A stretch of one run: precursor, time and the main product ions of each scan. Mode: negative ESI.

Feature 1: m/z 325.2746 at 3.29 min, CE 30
325.2787 100
103.0703 21
168.0995 19

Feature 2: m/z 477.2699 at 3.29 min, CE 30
281.2486 100
59.0137 6

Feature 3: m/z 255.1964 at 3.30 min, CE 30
255.1961 100
87.0090 6

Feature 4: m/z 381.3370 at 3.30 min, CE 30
381.3406 100
159.0848 65
91.0223 23
299.2018 18
113.0380 6
121.1005 6
102.0023 6

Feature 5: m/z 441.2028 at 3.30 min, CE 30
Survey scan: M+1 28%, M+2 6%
119.2991 100
253.0930 89
52.4654 84
78.2359 79
119.6011 76
69.2401 76

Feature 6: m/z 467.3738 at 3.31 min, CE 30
467.3763 100
59.0140 22
108.3446 15
73.1966 13
159.8235 12
70.1641 11

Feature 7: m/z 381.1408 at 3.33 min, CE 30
159.0847 100
299.2028 59
91.0221 36
59.0141 18
366.0721 17
294.7486 17

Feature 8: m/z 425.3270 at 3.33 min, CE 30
425.3237 100
52.0378 14
120.0325 14
243.9496 13

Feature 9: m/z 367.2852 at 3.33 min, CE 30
59.0140 100

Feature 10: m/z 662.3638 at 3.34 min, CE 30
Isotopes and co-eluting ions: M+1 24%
141.0167 100
281.2475 18
118.0635 17
330.3674 17
468.8587 16

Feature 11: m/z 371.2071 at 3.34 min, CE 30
59.0137 100
371.2099 53
337.2760 41
205.1910 39
265.7526 33
130.0789 31

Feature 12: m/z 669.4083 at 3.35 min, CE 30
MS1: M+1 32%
141.0170 100
513.3707 5

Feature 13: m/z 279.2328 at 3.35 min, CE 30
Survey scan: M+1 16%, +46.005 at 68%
279.2338 100
104.9099 8

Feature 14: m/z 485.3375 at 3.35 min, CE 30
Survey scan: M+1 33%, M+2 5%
288.2926 100
485.3355 15
196.0387 9
59.0139 6
289.2979 4

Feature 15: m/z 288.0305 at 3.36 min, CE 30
59.0138 100
227.9741 11
203.9729 8
98.0927 5
151.9527 4

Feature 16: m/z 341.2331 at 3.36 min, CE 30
341.2303 100
59.0140 79
87.0088 51
223.2004 45
168.8390 42

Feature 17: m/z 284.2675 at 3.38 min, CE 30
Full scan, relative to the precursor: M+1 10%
284.2668 100
59.0140 17

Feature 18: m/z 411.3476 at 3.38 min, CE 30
59.0139 100
100.4837 28
65.7310 27
239.3690 26
93.1135 25
128.6564 25
130.2641 23

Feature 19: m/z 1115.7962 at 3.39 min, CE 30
223.0969 100
728.7422 99
259.9279 99
183.8493 93

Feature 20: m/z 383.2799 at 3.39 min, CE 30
279.7102 100
115.0136 93
140.8597 90
264.7423 86
251.9398 81

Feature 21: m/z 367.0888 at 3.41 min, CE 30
367.0883 100
323.2578 13
308.8186 11

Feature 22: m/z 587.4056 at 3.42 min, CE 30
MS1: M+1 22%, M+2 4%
288.2926 100
513.3690 47
224.0693 7
281.2505 7
289.2970 5
514.3712 5
288.2509 4

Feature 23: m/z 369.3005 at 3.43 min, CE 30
369.3038 100
351.2915 16
59.0138 11

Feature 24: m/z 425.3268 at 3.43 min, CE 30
425.3217 100
276.3434 18
103.9070 16
59.0142 16
57.0828 16

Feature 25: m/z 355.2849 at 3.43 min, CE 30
355.2832 100
59.0138 49
295.2324 23
340.7991 23

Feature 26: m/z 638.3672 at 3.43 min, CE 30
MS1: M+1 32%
109.0662 100
78.8015 43
135.2647 43
145.4857 38
140.8486 37
186.5352 37
101.6705 34

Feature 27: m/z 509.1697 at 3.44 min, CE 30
493.1394 100
425.0780 51
509.1693 22
59.0141 18
61.9886 14

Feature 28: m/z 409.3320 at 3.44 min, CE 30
409.3371 100
81.9579 18
70.0832 16
218.9929 15

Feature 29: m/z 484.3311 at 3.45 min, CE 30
288.2926 100
287.2863 25
196.0384 13

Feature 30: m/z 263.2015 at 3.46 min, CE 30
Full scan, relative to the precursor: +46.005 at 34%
107.6318 100
82.9942 98
117.9005 87

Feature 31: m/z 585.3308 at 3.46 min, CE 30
281.2488 100
558.3189 42
134.7361 21
112.5261 18
354.6207 18
69.8737 18

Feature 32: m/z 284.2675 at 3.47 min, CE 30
284.2671 100
87.0085 14
59.0138 10
53.0627 10
96.8658 9
272.0884 8

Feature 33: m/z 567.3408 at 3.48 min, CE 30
288.2922 100
485.3355 56
269.2491 46
494.3258 28
61.9884 13
97.0664 11
70.9691 10
214.1272 9

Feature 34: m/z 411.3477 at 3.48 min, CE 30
411.3538 100
59.0139 18
270.2239 8

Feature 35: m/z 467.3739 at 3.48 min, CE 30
270.2517 100
467.3773 95
269.2493 34
59.0139 18
223.9787 10
125.0767 9
61.9879 8

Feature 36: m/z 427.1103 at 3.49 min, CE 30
59.0139 100
305.8796 32
58.8930 29
53.0278 28
52.0265 26

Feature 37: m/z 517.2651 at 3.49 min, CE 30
59.0140 100
284.9752 79
61.9884 47
113.0604 34
419.1622 27
212.2101 26

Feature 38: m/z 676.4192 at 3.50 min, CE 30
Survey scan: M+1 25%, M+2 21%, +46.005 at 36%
187.0979 100
281.2502 85
111.0816 44
381.1372 13
83.0207 12
108.0638 12

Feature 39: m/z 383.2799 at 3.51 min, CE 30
59.0139 100
170.0424 63
201.1036 60

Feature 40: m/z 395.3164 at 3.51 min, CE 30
395.3143 100
57.0348 49
365.1478 26
127.9887 25
283.1188 23
125.0501 23
275.9059 22
202.2026 21

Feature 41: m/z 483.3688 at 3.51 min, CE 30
121.0295 100
59.0138 79
423.3871 75
294.7507 61
280.9471 60
288.8139 59
219.1766 54
278.8900 51

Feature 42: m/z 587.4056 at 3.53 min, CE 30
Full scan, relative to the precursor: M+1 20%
288.2922 100
513.3690 52
289.2989 11
224.0686 10
281.2477 9
115.0729 8
392.7198 8
372.0561 8
125.1235 8
187.1427 7

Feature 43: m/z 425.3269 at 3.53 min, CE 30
52.6265 100
306.9368 94
78.1909 94
121.0412 88
53.7122 86
66.2645 81
91.1582 81
91.6649 79

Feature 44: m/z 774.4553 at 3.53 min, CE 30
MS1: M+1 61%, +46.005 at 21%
281.2484 100
700.4194 79
149.0977 54
193.0874 51
211.0978 22
225.1149 22
506.3231 21
224.0707 18
701.4178 16
740.2769 15
304.9982 15
256.2197 14
629.9374 14
355.7790 13
217.8155 13
583.1569 12

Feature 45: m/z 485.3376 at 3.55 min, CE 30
288.2929 100
59.0140 24
196.0384 13
485.3372 13
427.8553 10
321.7996 9
413.2896 8
73.1047 7
323.8335 7

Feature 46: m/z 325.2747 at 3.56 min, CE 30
325.2782 100
281.2480 13
281.2080 12
117.1398 11

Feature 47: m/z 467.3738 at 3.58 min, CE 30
467.3748 100
270.2520 86
269.2492 26
449.3581 8
196.0385 8

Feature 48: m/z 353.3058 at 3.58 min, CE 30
214.6570 100
69.4626 85
55.0018 77

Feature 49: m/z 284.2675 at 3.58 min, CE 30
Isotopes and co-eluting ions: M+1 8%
284.2675 100
59.0139 13
87.0090 8

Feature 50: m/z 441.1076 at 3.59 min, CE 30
425.0777 100
59.0140 50
357.0146 27
381.3391 20
225.0095 14
90.0275 13

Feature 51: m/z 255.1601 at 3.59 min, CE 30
255.1624 100
142.0748 61
138.0633 56
55.9592 54
59.9242 54

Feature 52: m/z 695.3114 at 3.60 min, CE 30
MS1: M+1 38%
695.3124 100
653.3018 4
302.2216 3
636.3449 2
301.2145 2

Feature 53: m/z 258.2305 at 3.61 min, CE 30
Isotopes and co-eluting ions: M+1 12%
87.0089 100
59.0139 78
200.1802 36
77.0881 34
116.9395 32
201.9779 31

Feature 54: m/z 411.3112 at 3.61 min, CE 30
393.3408 100
59.0139 89
124.0228 47
260.0232 46
122.1082 40

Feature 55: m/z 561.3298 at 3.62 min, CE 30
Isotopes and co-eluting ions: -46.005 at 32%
269.2491 100
301.2186 64
87.0086 46
365.0136 45

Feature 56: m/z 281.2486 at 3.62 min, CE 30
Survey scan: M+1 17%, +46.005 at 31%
281.2486 100
237.1862 1

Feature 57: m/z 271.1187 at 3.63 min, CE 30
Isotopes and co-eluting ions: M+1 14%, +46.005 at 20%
271.1210 100
59.0140 31

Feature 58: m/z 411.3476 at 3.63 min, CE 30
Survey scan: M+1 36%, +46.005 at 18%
411.3527 100
393.3395 9
59.0140 8
387.2735 5
143.8419 5

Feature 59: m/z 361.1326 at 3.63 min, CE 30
59.0138 100
361.1336 72
136.8236 20
66.9269 19

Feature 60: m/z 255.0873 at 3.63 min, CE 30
87.0087 100
255.0882 97

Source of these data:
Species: Caenorhabditis elegans
Instrument: Thermo Orbitrap ID-X Tribrid
Study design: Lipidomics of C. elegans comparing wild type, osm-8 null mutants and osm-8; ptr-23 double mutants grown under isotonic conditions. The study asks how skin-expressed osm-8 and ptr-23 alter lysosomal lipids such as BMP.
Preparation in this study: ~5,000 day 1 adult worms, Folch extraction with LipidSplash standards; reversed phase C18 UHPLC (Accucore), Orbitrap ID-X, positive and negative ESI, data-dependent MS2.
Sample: method: negative mode lipidomics, C18; time: day 1 adult; genotype: osm-8(dr170) mutant; medium: NGM plates with OP50, 51 mM NaCl; material: whole worms (day 1 adults)
Data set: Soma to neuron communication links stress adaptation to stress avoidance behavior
